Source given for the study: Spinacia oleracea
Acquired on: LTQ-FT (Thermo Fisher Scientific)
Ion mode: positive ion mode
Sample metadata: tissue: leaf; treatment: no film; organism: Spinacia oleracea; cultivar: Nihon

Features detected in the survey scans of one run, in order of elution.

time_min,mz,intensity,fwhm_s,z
53.56,614.260,1.2e4,15,-
53.59,1105.624,7.4e3,30,-
53.62,614.269,1.0e4,11,-
53.62,502.583,7.5e3,29,-
53.65,308.001,2.5e4,22,1
53.65,236.185,1.7e4,19,-
53.65,350.118,1.1e4,58,1
53.65,394.889,7.6e3,31,-
53.68,615.406,2.7e4,19,1
53.68,584.419,1.1e4,19,-
53.74,691.029,1.2e4,15,-
53.74,614.249,1.2e4,15,-
53.74,552.825,9.8e3,15,-
53.77,394.881,7.5e3,24,-
53.80,1105.670,1.4e4,99,-
53.87,552.839,1.1e4,8,-
53.87,425.262,7.6e3,8,-
53.90,789.766,1.1e4,11,-
53.93,394.893,8.9e3,19,-
53.93,425.268,8.9e3,8,-
53.93,502.589,8.8e3,13,-
53.93,460.707,8.4e3,8,-
53.96,899.793,1.3e4,45,-
53.99,565.406,9.2e3,17,1
54.02,583.416,2.6e4,21,-
54.02,308.001,2.2e4,46,-
54.06,924.273,1.0e4,28,-
54.12,614.281,1.1e4,26,-
54.12,789.779,8.6e3,40,-
54.12,691.064,8.6e3,30,-
54.15,691.053,1.1e4,34,-
54.15,552.850,9.2e3,59,-
54.21,691.042,1.0e4,30,-
54.21,552.838,8.0e3,27,-
54.28,797.520,1.9e4,33,1
54.31,236.184,1.7e4,10,-
54.31,614.251,7.4e3,8,-
54.34,845.592,1.4e4,29,1
54.34,813.494,1.1e4,31,1
54.34,863.610,1.0e4,27,-
54.37,1383.816,2.9e4,27,1
54.37,1198.185,1.2e4,31,1
54.37,876.622,8.4e3,27,1
54.37,1198.687,8.3e3,33,-
54.37,595.474,7.3e3,19,1
54.41,806.580,2.5e4,27,1
54.41,614.273,1.1e4,27,-
54.41,1150.570,1.1e4,27,1
54.44,859.607,2.4e4,23,1
54.44,1146.758,8.1e3,43,-
54.47,862.607,1.9e4,25,-
54.53,552.818,7.6e3,10,-
54.66,1134.749,1.1e4,41,-
54.70,909.560,7.7e3,20,-
54.73,996.630,1.1e4,24,1
54.73,789.751,8.7e3,14,-
54.76,993.630,1.0e4,24,1
54.79,747.507,1.9e4,22,1
54.79,979.614,8.9e3,22,1
54.79,940.601,8.7e3,22,1
54.79,1264.694,8.0e3,18,2
54.79,1106.674,7.6e3,62,-
54.83,931.542,1.5e4,20,1
54.86,350.117,7.7e3,8,-
54.89,236.184,2.1e4,20,-
54.93,308.001,2.2e4,18,-
54.96,898.789,1.5e4,12,1
54.96,872.772,1.2e4,20,1
54.96,1124.627,1.1e4,30,-
54.96,1464.025,1.1e4,31,1
54.96,855.747,8.3e3,26,1
54.96,1383.405,7.7e3,26,1
55.06,1081.222,2.6e4,6,-
55.06,394.866,2.6e4,5,-
55.06,552.815,2.3e4,10,-
55.06,614.223,2.0e4,10,-
55.06,552.806,1.9e4,5,-
55.06,425.239,1.9e4,10,-
55.06,460.673,1.8e4,16,-
55.06,690.997,1.7e4,12,-
55.06,502.552,1.7e4,8,-
55.06,614.251,1.6e4,14,-
55.06,368.542,1.5e4,5,-
55.06,359.736,1.3e4,12,-
55.06,539.607,1.2e4,15,-
55.06,269.801,1.1e4,10,-
55.06,368.550,9.9e3,13,-
55.06,381.036,9.3e3,7,-
55.08,1105.609,2.2e4,12,-
55.08,502.561,2.2e4,10,-
55.08,625.277,2.1e4,11,1
55.08,394.874,2.0e4,11,-
55.08,1081.555,1.9e4,6,-
55.08,552.828,1.8e4,14,-
55.08,425.249,1.7e4,8,-
55.08,691.038,1.7e4,6,-
55.08,1080.223,1.7e4,6,3
55.08,570.326,1.7e4,4,-
55.08,1450.813,1.7e4,11,1
55.08,359.738,1.6e4,10,-
55.08,394.878,1.6e4,13,-
55.08,359.732,1.6e4,6,-
55.08,460.692,1.6e4,12,-
55.08,425.254,1.5e4,10,-
55.08,691.003,1.5e4,11,-
55.08,502.574,1.4e4,10,-
55.08,539.587,1.4e4,10,-
55.08,789.753,1.2e4,8,-
55.08,368.554,1.2e4,15,-
55.08,215.843,1.1e4,8,-
55.08,359.726,1.1e4,12,-
55.08,269.799,1.1e4,8,-
55.08,608.274,9.6e3,10,-
55.08,215.844,9.2e3,8,-
55.08,179.868,9.0e3,12,-
55.08,1116.058,9.0e3,6,-
55.08,834.411,9.0e3,10,2
55.08,179.869,8.9e3,8,-
55.08,215.840,8.8e3,8,-
55.08,154.173,7.6e3,8,-
55.08,179.868,7.5e3,8,-
55.08,327.692,7.5e3,6,-
55.10,789.734,2.7e4,10,-
55.10,534.938,2.3e4,6,3
55.10,1381.997,2.2e4,11,-
55.10,1114.557,2.2e4,6,1
55.10,921.351,2.1e4,13,-
55.10,460.685,1.9e4,11,-
55.10,502.566,1.9e4,13,-
55.10,539.595,1.4e4,10,-
55.10,553.262,1.3e4,8,3
55.10,1253.536,1.0e4,10,1
55.10,808.410,9.5e3,23,1
55.10,215.841,9.3e3,10,-
55.10,607.266,8.8e3,8,-
55.10,539.614,8.1e3,8,-
55.10,552.838,7.9e3,16,-
55.10,826.411,7.7e3,8,-
55.13,394.872,2.2e4,11,-
55.13,425.245,2.0e4,11,-
55.13,368.547,1.6e4,11,-
55.13,267.951,1.5e4,10,1
55.13,821.403,1.3e4,17,-
55.13,626.346,1.3e4,19,-
55.13,736.885,9.2e3,5,-
55.13,325.190,7.4e3,15,-
55.16,265.954,1.2e4,8,-
55.37,265.954,7.8e3,16,-
55.43,691.049,8.1e3,30,-
55.43,614.267,7.7e3,34,-
55.63,821.911,1.9e4,47,-
55.63,267.951,1.2e4,14,-
55.63,808.411,1.0e4,10,1
55.63,626.347,1.0e4,8,-
55.63,311.995,1.0e4,18,-
55.63,397.213,8.8e3,8,-
55.63,265.954,8.2e3,8,-
55.63,810.448,8.0e3,16,1
55.63,829.393,7.9e3,14,2
55.63,691.020,7.7e3,26,-
55.63,614.241,7.5e3,8,-
55.63,811.361,7.2e3,8,-
55.97,691.037,1.1e4,6,-
55.97,394.882,7.3e3,14,-
56.33,614.262,9.2e3,15,-
56.33,691.042,9.1e3,15,-
56.33,789.759,7.6e3,15,-
56.81,818.417,1.1e4,13,-
56.81,829.393,7.4e3,9,2
